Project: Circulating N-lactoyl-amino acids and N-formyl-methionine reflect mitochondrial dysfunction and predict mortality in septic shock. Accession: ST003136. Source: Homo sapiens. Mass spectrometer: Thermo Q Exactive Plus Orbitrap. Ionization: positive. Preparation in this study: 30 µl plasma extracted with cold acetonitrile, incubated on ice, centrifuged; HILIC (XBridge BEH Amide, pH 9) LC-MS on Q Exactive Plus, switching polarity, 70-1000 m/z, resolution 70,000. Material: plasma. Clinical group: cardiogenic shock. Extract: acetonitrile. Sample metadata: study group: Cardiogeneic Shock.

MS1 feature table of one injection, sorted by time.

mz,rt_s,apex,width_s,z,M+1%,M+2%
482.360,141,1.9e5,22,1,31,-
176.070,141,1.7e5,16,-,-,-
353.159,141,1.6e5,22,-,-,-
234.149,141,1.5e5,16,-,-,-
339.134,141,1.5e5,13,-,-,-
503.295,141,1.3e5,23,-,-,-
412.305,141,1.3e5,27,-,-,-
556.055,141,1.2e5,19,-,-,-
595.348,141,1.1e5,21,1,39,-
470.287,141,1.0e5,14,1,31,-
409.125,141,8.7e4,26,-,-,-
386.181,141,8.5e4,15,-,-,-
449.308,141,8.3e4,19,-,-,-
558.295,141,7.8e4,22,-,-,-
329.251,141,7.2e4,23,-,-,-
218.150,141,6.5e4,10,-,-,-
597.363,141,6.4e4,23,-,-,-
510.270,141,5.7e4,16,-,-,-
279.170,141,5.3e4,16,-,-,-
239.164,141,5.1e4,16,-,-,-
124.076,141,5.0e4,10,-,-,-
194.081,142,4.5e5,14,1,10,-
94.065,142,1.9e5,16,-,-,-
195.138,142,7.7e4,23,-,-,-
277.143,142,7.6e4,30,-,-,-
318.254,142,6.0e4,17,-,-,-
991.671,142,5.6e4,6,-,-,-
175.048,143,1.1e5,11,-,-,-
119.085,143,6.1e4,21,-,-,-
524.274,143,5.5e4,12,-,-,-
388.196,145,5.3e5,16,1,21,-
338.232,145,2.4e5,24,-,-,-
151.061,145,2.3e5,11,-,-,-
274.183,145,2.0e5,23,-,-,-
251.077,145,2.0e5,9,-,-,-
454.292,145,1.9e5,28,-,-,-
137.046,145,1.8e5,9,-,-,-
531.826,145,1.8e5,28,-,-,-
162.055,145,1.3e5,25,-,-,-
414.321,145,1.1e5,25,-,-,-
